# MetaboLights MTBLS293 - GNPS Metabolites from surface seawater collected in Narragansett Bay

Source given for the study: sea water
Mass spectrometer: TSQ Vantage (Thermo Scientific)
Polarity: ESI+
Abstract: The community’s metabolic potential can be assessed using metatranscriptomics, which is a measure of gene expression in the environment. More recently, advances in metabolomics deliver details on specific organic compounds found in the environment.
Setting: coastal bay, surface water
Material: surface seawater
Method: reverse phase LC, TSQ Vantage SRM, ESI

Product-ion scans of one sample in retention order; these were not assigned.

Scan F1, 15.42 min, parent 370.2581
- 110.8921(89)
- 128.8679(365)
- 146.9355(438)
- 179.0111(59)
- 232.8932(28)
- 240.9538(116)
- 251.2537(38)
- 256.1213(42)
- 259.0095(344)
- 282.1360(27)
- 300.2419(345)
- 318.0371(999)
- 324.8700(80)
- 326.2477(34)
- 335.7421(30)
- 352.9056(200)
- 353.9664(62)
- 355.1422(44)

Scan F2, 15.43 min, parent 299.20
- 157.0900(76)
- 171.0687(123)
- 183.1441(104)
- 185.1739(173)
- 195.2213(56)
- 197.0892(144)
- 199.0917(144)
- 211.1602(108)
- 215.0951(87)
- 225.1428(168)
- 229.0738(92)
- 239.1235(351)
- 243.1514(55)
- 253.2390(263)
- 257.0426(96)
- 263.0655(475)
- 271.1034(68)
- 281.1736(999)

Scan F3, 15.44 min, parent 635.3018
- 363.3496(149)
- 391.2867(57)
- 399.4883(80)
- 460.0765(145)
- 461.1238(40)
- 480.1826(69)
- 482.9016(58)
- 498.8650(67)
- 500.3059(130)
- 501.1562(82)
- 519.2613(431)
- 576.9061(59)
- 581.0367(498)
- 599.0224(581)
- 600.0759(60)
- 603.8188(108)
- 616.8233(999)
- 617.4293(778)

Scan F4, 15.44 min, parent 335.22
- 121.0549(50)
- 144.8740(33)
- 148.8935(334)
- 204.9890(120)
- 207.0188(53)
- 219.1181(95)
- 239.1519(33)
- 275.0138(128)
- 277.1298(41)
- 287.0976(314)
- 288.9630(109)
- 295.2457(32)
- 299.2876(200)
- 302.7878(33)
- 307.2524(53)
- 311.7086(105)
- 317.1544(999)
- 326.6822(44)

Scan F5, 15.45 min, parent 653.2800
- 233.0016(106)
- 261.0833(54)
- 274.9440(116)
- 381.2365(218)
- 486.9765(356)
- 533.1232(168)
- 539.1447(999)
- 560.1979(106)
- 616.6684(268)
- 617.4037(275)
- 618.6193(112)
- 635.3979(582)

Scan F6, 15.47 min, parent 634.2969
- 239.2416(29)
- 307.0451(35)
- 325.0851(39)
- 453.0589(26)
- 478.3438(54)
- 482.1587(106)
- 500.2191(639)
- 517.3198(42)
- 518.0955(476)
- 557.6773(51)
- 580.2377(240)
- 581.2835(66)
- 596.7382(31)
- 598.2605(693)
- 599.4272(39)
- 615.6550(293)
- 616.2704(999)
- 617.4277(22)

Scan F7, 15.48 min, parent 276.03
- 127.0337(31)
- 129.0835(41)
- 145.1240(25)
- 194.2392(31)
- 196.2363(45)
- 213.2618(49)
- 215.2591(140)
- 216.2277(113)
- 229.9777(28)
- 234.8591(999)
- 239.2657(227)
- 242.3078(61)
- 245.0708(35)
- 247.0894(203)
- 252.7354(70)
- 257.2555(590)
- 258.1332(131)
- 258.9958(83)

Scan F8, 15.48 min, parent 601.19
- 184.1708(62)
- 277.2958(40)
- 281.1485(25)
- 347.1444(295)
- 365.0797(999)
- 366.1496(105)
- 402.1874(41)
- 491.2021(27)
- 513.2216(160)
- 523.4217(38)
- 539.3451(54)
- 542.9270(39)
- 555.4336(21)
- 564.3692(70)
- 565.4141(25)
- 582.2266(131)
- 583.0823(38)

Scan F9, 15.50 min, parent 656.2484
- 267.1129(178)
- 328.1065(190)
- 439.1291(154)
- 475.0010(580)
- 478.3754(380)
- 488.4167(55)
- 537.3906(560)
- 540.2810(250)
- 555.7975(216)
- 568.8651(341)
- 605.1960(493)
- 612.0178(999)
- 618.3433(518)
- 620.3122(707)
- 620.8763(335)
- 624.0000(56)
- 638.5871(312)
- 643.9489(383)

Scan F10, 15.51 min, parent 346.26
- 175.1646(44)
- 193.1839(123)
- 204.9097(25)
- 211.0635(999)
- 239.8600(37)
- 271.8866(24)
- 275.2100(131)
- 293.1113(577)
- 299.8333(49)
- 300.9916(78)
- 310.3451(57)
- 310.8768(224)
- 328.3531(91)

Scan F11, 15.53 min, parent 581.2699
- 245.9903(923)
- 317.3609(359)
- 384.3161(588)
- 384.8304(399)
- 389.2252(923)
- 428.6920(394)
- 482.8781(408)
- 485.5864(999)
- 500.3723(329)
- 517.0604(998)
- 518.0126(534)
- 523.4587(451)
- 534.4905(494)
- 535.0882(440)
- 542.6140(488)
- 545.1408(348)
- 548.7799(607)
- 563.4972(582)

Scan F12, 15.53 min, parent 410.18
- 184.9861(567)
- 200.7781(111)
- 201.9580(453)
- 225.1751(176)
- 245.2851(440)
- 277.0519(297)
- 295.2823(240)
- 312.0619(999)
- 313.1135(106)
- 321.1465(339)
- 329.9392(82)
- 359.3005(312)
- 364.0273(110)
- 365.2481(358)
- 368.7497(498)
- 374.2302(432)
- 392.0476(451)
- 392.9203(354)

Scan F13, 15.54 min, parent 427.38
- 129.0007(390)
- 161.1980(61)
- 250.9007(52)
- 268.1185(59)
- 268.9535(999)
- 285.2895(28)
- 286.9763(677)
- 364.0840(41)
- 366.3917(43)
- 367.4179(122)
- 369.0919(45)
- 385.7950(23)
- 390.3649(41)
- 395.3263(49)
- 399.1697(27)
- 403.8086(49)
- 409.0959(177)
- 410.1452(110)

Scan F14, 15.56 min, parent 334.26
- 127.1162(991)
- 174.1144(106)
- 183.1753(166)
- 201.0273(155)
- 219.1844(199)
- 221.2761(91)
- 224.0365(92)
- 227.0549(901)
- 242.2280(254)
- 264.2999(89)
- 267.0313(463)
- 273.1611(123)
- 290.2527(182)
- 292.9150(121)
- 298.1445(133)
- 302.0739(490)
- 316.1396(999)
- 317.0113(390)

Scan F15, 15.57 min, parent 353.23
- 152.9701(52)
- 167.0362(27)
- 193.0173(75)
- 197.1844(84)
- 211.0593(66)
- 227.1514(34)
- 243.2773(29)
- 259.1992(47)
- 277.0949(64)
- 280.7190(34)
- 281.3002(85)
- 299.2519(502)
- 306.9141(28)
- 308.2411(59)
- 317.2713(687)
- 335.0978(999)
- 336.9991(38)
- 344.1551(104)

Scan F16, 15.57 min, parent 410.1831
- 167.1568(72)
- 185.1188(162)
- 185.8657(56)
- 202.0652(101)
- 202.9861(325)
- 251.0764(65)
- 264.2365(117)
- 273.3387(63)
- 307.2882(139)
- 312.9798(156)
- 329.2991(116)
- 347.2880(65)
- 352.8640(112)
- 369.1928(828)
- 374.9989(205)
- 381.3363(95)
- 392.3532(439)
- 393.1025(999)

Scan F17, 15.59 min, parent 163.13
- 91.0177(119)
- 101.0501(50)
- 106.9343(999)
- 116.9625(25)
- 120.1356(116)
- 120.8733(112)
- 121.9486(125)
- 132.9365(127)
- 135.0571(28)
- 139.9205(52)
- 145.0956(76)

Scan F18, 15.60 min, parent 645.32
- 242.9657(937)
- 323.0075(326)
- 404.4880(187)
- 408.7845(280)
- 443.7244(270)
- 537.0834(31)
- 586.5297(202)
- 591.4100(186)
- 610.1967(220)
- 624.6141(462)
- 626.2823(277)
- 627.1160(999)

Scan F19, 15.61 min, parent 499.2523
- 165.8965(127)
- 225.1362(38)
- 227.2014(98)
- 275.0593(144)
- 319.2528(999)
- 337.1603(665)
- 383.2370(103)
- 401.2594(165)
- 415.3037(136)
- 438.9084(74)
- 441.1222(112)
- 452.9172(62)
- 463.2951(42)
- 480.8130(240)
- 481.5373(478)
- 482.1677(92)
- 482.8617(77)
- 485.2419(84)

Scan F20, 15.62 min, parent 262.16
- 94.1101(25)
- 167.9509(27)
- 216.1068(106)
- 217.2180(24)
- 220.1665(114)
- 220.8824(97)
- 227.1999(53)
- 240.9480(157)
- 245.0473(999)

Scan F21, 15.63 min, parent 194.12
- 58.0079(40)
- 99.8974(59)
- 134.9827(329)
- 138.0638(34)
- 151.8809(74)
- 152.8605(999)
- 166.0498(54)
- 170.8718(31)
- 175.9545(89)

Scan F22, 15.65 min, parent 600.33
- 184.0853(669)
- 212.8721(32)
- 239.1373(135)
- 309.1726(181)
- 359.0123(123)
- 365.3858(261)
- 372.1818(177)
- 411.4142(132)
- 502.2509(229)
- 508.0000(34)
- 531.7906(198)
- 545.9495(110)
- 563.0255(76)
- 564.2391(320)
- 565.3745(79)
- 572.7128(49)
- 581.9554(698)
- 582.5515(999)

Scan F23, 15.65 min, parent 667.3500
- 247.1470(162)
- 507.6024(181)
- 509.2285(149)
- 513.2356(999)
- 575.7390(316)
- 587.3450(373)
- 609.1982(54)
- 619.2070(59)
- 621.0325(70)
- 638.9142(155)
- 648.9708(62)

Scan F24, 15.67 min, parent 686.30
- 325.1661(312)
- 341.9074(768)
- 426.4467(416)
- 430.9390(330)
- 488.0498(707)
- 502.0433(207)
- 508.5935(352)
- 523.1391(330)
- 525.0753(487)
- 530.0419(203)
- 535.8140(408)
- 547.1221(240)
- 588.3538(999)
- 639.7194(116)
- 640.7850(290)
- 649.6099(137)
- 651.2209(157)
- 668.7919(351)

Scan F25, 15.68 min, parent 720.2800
- 524.2772(116)
- 564.3743(21)
- 600.3805(44)
- 613.2922(71)
- 622.1677(999)
- 640.2584(395)
- 684.5345(42)
- 710.8423(36)

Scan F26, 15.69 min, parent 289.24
- 108.9949(250)
- 125.0495(312)
- 145.0392(315)
- 202.9705(170)
- 206.9519(509)
- 209.9818(118)
- 211.2014(177)
- 215.0070(130)
- 226.2477(156)
- 229.0910(191)
- 231.1474(274)
- 233.0894(110)
- 243.2092(466)
- 245.2265(240)
- 247.9093(577)
- 256.7232(95)
- 271.1033(999)
- 280.2748(257)

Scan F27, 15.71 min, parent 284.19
- 106.9160(158)
- 109.1496(98)
- 135.0370(123)
- 162.8492(313)
- 170.1618(103)
- 178.1434(168)
- 179.1835(268)
- 212.0033(119)
- 223.1994(132)
- 224.9845(280)
- 239.0852(812)
- 240.1268(117)
- 242.2589(105)
- 243.0461(273)
- 248.2213(139)
- 266.1986(999)
- 267.0835(609)
- 275.1920(295)

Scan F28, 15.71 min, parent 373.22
- 128.8745(70)
- 175.2129(55)
- 188.8977(56)
- 199.2346(56)
- 250.1258(41)
- 255.1749(91)
- 259.0940(59)
- 260.0983(80)
- 273.1957(49)
- 281.0756(60)
- 292.2091(39)
- 301.3702(81)
- 303.0559(49)
- 304.9879(47)
- 313.2009(999)
- 319.3550(104)
- 344.0086(51)
- 355.0677(335)

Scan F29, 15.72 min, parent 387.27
- 147.0522(39)
- 165.0484(57)
- 173.1331(24)
- 183.1850(77)
- 185.0818(142)
- 195.2390(24)
- 203.0175(40)
- 231.1926(23)
- 239.2068(29)
- 241.2125(114)
- 257.0725(25)
- 269.3307(28)
- 277.1582(999)
- 295.2277(586)
- 333.3415(116)
- 345.8456(21)
- 351.1388(359)
- 369.1740(676)

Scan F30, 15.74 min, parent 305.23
- 151.1342(51)
- 155.1022(43)
- 159.0228(110)
- 171.1531(33)
- 172.8789(46)
- 192.0372(35)
- 207.0447(21)
- 225.1318(24)
- 245.2537(25)
- 251.1027(300)
- 269.1347(999)
- 287.1477(933)
- 288.0683(28)

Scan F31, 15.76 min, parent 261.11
- 120.9914(111)
- 136.9664(58)
- 147.0726(21)
- 161.1014(61)
- 179.0457(974)
- 201.0176(999)
- 202.1528(22)
- 219.0259(125)
- 225.1229(22)
- 243.1224(128)

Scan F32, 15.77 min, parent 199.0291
- 71.9207(213)
- 78.8940(269)
- 80.9772(473)
- 82.9652(999)
- 85.9503(239)
- 92.9292(543)
- 94.9249(405)
- 96.9223(822)
- 99.9030(325)
- 106.9795(564)
- 111.0005(332)
- 114.0862(271)
- 121.0183(477)
- 125.0563(276)
- 128.0932(196)
- 157.9535(905)
- 180.1285(211)
- 181.0787(269)

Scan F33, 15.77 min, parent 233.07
- 151.0633(23)
- 154.9735(207)
- 173.0098(32)
- 191.0664(43)
- 200.9575(999)
- 215.0896(56)
- 215.8877(59)
- 219.0363(28)

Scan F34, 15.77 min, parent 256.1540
- 143.0483(24)
- 159.0010(27)
- 165.0626(114)
- 179.1238(318)
- 180.0008(999)
- 195.2267(34)
- 201.1578(21)
- 211.1462(54)
- 212.1326(65)
- 214.1732(27)
- 220.0162(71)
- 224.8529(23)
- 228.0379(225)
- 229.1365(641)
- 233.7509(25)
- 240.2200(84)
- 242.1644(298)

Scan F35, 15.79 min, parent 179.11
- 83.0167(79)
- 90.9917(100)
- 92.9539(47)
- 94.9203(63)
- 104.9932(20)
- 107.0261(27)
- 109.0088(43)
- 118.9169(200)
- 120.9501(999)
- 132.9823(231)
- 137.0227(555)
- 151.0652(37)
- 160.9447(221)

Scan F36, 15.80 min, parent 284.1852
- 156.1636(196)
- 180.1755(108)
- 203.1258(91)
- 209.0258(299)
- 213.9065(121)
- 219.0725(129)
- 222.9003(361)
- 227.0612(115)
- 231.8768(159)
- 239.0521(208)
- 240.1919(264)
- 243.1386(931)
- 249.0804(189)
- 253.2167(257)
- 256.2244(125)
- 265.2910(141)
- 266.9702(999)
- 268.0714(310)

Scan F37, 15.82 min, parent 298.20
- 100.9260(44)
- 111.0382(128)
- 118.9990(41)
- 128.9423(259)
- 131.0076(56)
- 135.0118(340)
- 143.0307(25)
- 160.8099(25)
- 199.0814(182)
- 209.0913(85)
- 215.2287(32)
- 217.0281(36)
- 226.9976(198)
- 245.2213(546)
- 247.0878(30)
- 263.0488(999)
- 280.1062(74)
- 280.8803(72)

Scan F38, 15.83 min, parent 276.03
- 164.0515(62)
- 182.0284(30)
- 187.0960(52)
- 193.1135(35)
- 196.0152(51)
- 203.9469(35)
- 213.1116(35)
- 214.2426(40)
- 226.7661(81)
- 230.0104(35)
- 231.0370(33)
- 234.9206(999)
- 239.8797(39)
- 243.1559(39)
- 247.0692(47)
- 258.1846(154)
- 259.0919(84)
- 261.0710(63)

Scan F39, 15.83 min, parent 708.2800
- 234.8268(278)
- 379.1749(97)
- 512.3997(642)
- 567.2617(70)
- 588.0376(57)
- 609.8007(34)
- 610.4387(645)
- 628.2704(999)
- 661.7048(55)
- 662.2582(43)
- 690.6004(136)

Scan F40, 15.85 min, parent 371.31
- 111.0295(185)
- 128.9742(741)
- 147.0272(465)
- 240.8144(419)
- 252.1522(29)
- 253.1667(23)
- 258.9121(999)
- 273.2123(22)
- 277.0289(41)
- 290.7560(26)
- 310.2817(24)
- 312.0813(20)
- 325.1635(140)
- 327.1811(63)
- 330.1737(67)
- 335.0986(96)
- 352.9609(44)
- 354.1743(99)

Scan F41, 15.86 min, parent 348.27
- 172.9888(287)
- 195.2265(32)
- 200.1518(40)
- 212.9442(999)
- 286.1711(36)
- 288.1479(26)
- 295.1220(334)
- 295.6934(31)
- 299.0099(44)
- 312.3161(34)
- 312.9067(329)
- 320.3529(48)
- 330.1297(96)
- 330.8596(78)
- 331.3715(75)
- 333.7342(36)

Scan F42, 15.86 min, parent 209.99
- 124.8582(78)
- 127.0075(999)
- 127.9920(74)
- 135.9940(82)
- 136.9395(53)
- 150.9639(84)
- 154.0842(236)
- 164.1692(85)
- 165.1187(120)
- 166.0381(56)
- 168.9266(943)
- 181.1006(180)
- 182.0532(159)
- 191.0264(102)
- 192.1712(512)
- 193.1201(466)
- 194.0722(492)
- 197.8249(66)

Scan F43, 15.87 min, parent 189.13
- 119.0091(41)
- 133.0195(46)
- 143.0043(38)
- 144.9774(223)
- 147.0016(536)
- 147.8939(57)
- 155.9519(39)
- 156.9869(188)
- 159.0238(131)
- 161.1367(70)
- 171.0675(999)
- 174.0516(45)

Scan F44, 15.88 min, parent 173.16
- 99.9155(89)
- 117.0196(130)
- 130.0744(999)
- 131.8666(877)
- 140.8468(24)
- 145.0050(41)
- 154.9249(110)
- 155.9904(311)

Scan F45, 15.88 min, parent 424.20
- 184.1733(79)
- 214.0266(93)
- 250.7560(73)
- 268.0277(470)
- 291.2286(131)
- 324.0965(150)
- 326.0116(378)
- 339.4004(304)
- 364.1388(129)
- 367.2147(999)
- 368.1074(550)
- 378.2264(306)
- 379.1433(407)
- 395.3278(388)
- 396.3490(118)
- 405.2026(94)
- 406.2854(396)
- 414.3626(263)

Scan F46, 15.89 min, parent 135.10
- 72.9259(373)
- 88.9504(999)
- 107.0596(37)
- 116.9770(599)

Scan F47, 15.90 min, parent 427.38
- 128.8619(277)
- 251.0423(121)
- 269.1623(999)
- 286.7338(242)
- 287.2784(145)
- 301.2345(50)
- 338.2271(26)
- 350.9294(64)
- 353.2944(189)
- 367.1353(28)
- 368.8391(41)
- 386.1021(28)
- 389.1789(49)
- 391.0012(40)
- 408.9073(110)
- 409.7926(62)
- 410.2970(57)
- 416.7568(92)

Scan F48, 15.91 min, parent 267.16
- 99.9682(36)
- 119.0435(68)
- 122.9832(135)
- 125.0271(35)
- 151.1565(42)
- 165.0820(47)
- 184.9725(88)
- 207.1229(768)
- 211.1721(84)
- 221.0626(72)
- 223.2829(91)
- 225.0420(143)
- 225.7950(218)
- 231.1860(142)
- 234.9503(48)
- 249.1298(999)
- 250.8234(59)
- 258.0766(83)

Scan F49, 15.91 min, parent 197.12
- 106.9994(31)
- 132.9252(25)
- 135.0079(559)
- 137.1314(34)
- 140.9851(33)
- 150.9365(33)
- 155.0099(76)
- 161.0650(163)
- 169.0330(39)
- 179.0754(999)

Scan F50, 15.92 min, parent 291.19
- 154.8735(32)
- 157.1021(31)
- 159.0311(47)
- 170.9322(35)
- 175.0098(38)
- 183.1232(66)
- 185.1126(44)
- 201.0004(39)
- 215.1393(57)
- 217.0022(98)
- 218.9817(88)
- 231.1342(53)
- 237.1784(193)
- 245.1901(66)
- 249.9281(39)
- 255.0647(330)
- 262.9823(31)
- 273.1157(999)

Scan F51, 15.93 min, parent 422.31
- 246.0986(23)
- 286.2453(35)
- 293.0738(35)
- 324.2910(91)
- 325.0948(54)
- 366.1742(50)
- 367.0998(286)
- 368.8705(56)
- 380.2622(34)
- 387.3070(456)
- 394.1431(42)
- 395.2483(58)
- 404.2331(179)
- 404.9925(999)
- 413.6806(21)

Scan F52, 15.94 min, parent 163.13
- 72.9200(36)
- 83.9579(25)
- 88.9143(255)
- 91.0662(59)
- 101.0817(27)
- 106.9378(999)
- 116.9922(41)
- 120.0084(78)
- 120.9364(896)
- 139.0608(32)
- 144.9764(249)
- 145.9546(22)

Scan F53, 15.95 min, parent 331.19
- 105.0430(25)
- 108.9751(31)
- 123.0120(41)
- 132.9787(77)
- 150.9521(999)
- 163.2056(24)
- 165.0344(29)
- 179.1305(33)
- 239.1383(29)
- 247.1431(35)
- 253.1304(47)
- 257.2162(40)
- 262.3315(21)
- 271.1917(74)
- 275.0208(61)
- 277.1920(57)
- 295.1837(123)
- 313.2341(480)

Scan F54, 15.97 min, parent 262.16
- 178.8634(45)
- 182.8936(34)
- 193.9702(38)
- 216.1076(99)
- 217.2343(24)
- 219.1018(41)
- 220.0318(949)
- 220.9551(423)
- 226.9246(29)
- 238.9814(99)
- 244.0682(103)
- 245.0510(999)

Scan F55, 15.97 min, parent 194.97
- 57.8943(41)
- 88.9723(55)
- 133.0309(53)
- 134.9528(276)
- 137.1659(23)
- 138.0123(57)
- 149.0592(88)
- 151.1510(42)
- 152.0196(21)
- 152.9020(54)
- 153.8281(999)
- 162.9598(149)
- 174.0051(30)
- 176.9818(192)

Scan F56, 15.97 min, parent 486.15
- 172.9487(159)
- 191.2069(204)
- 215.2393(148)
- 251.0317(163)
- 272.9014(227)
- 292.9950(151)
- 324.3997(205)
- 345.0305(127)
- 390.7314(167)
- 422.9073(198)
- 428.4841(299)
- 432.0537(187)
- 445.0288(803)
- 449.9168(242)
- 450.8008(671)
- 456.8213(302)
- 468.3682(999)
- 469.1094(892)

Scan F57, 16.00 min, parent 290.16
- 212.9748(999)
- 243.8990(42)
- 245.1857(288)
- 271.1795(42)
- 272.2516(95)
- 272.8424(217)

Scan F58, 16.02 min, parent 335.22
- 113.0622(51)
- 118.9486(52)
- 148.9904(133)
- 198.8097(62)
- 204.9874(70)
- 223.0910(100)
- 235.2050(47)
- 241.1585(52)
- 247.1512(59)
- 259.2278(64)
- 263.2199(57)
- 281.3153(124)
- 289.0727(108)
- 293.2346(42)
- 299.2203(691)
- 308.0312(39)
- 317.2170(999)
- 318.0510(40)

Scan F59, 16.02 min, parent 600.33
- 184.0408(136)
- 229.2379(20)
- 484.3262(40)
- 502.2970(250)
- 553.9918(24)
- 564.3597(115)
- 574.1161(27)
- 582.3041(999)
- 583.0073(54)

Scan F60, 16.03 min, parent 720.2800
- 524.1642(277)
- 593.2345(22)
- 622.1050(999)
- 622.7737(28)
- 638.4324(29)
- 640.3407(320)
- 661.0159(21)
- 669.4974(23)
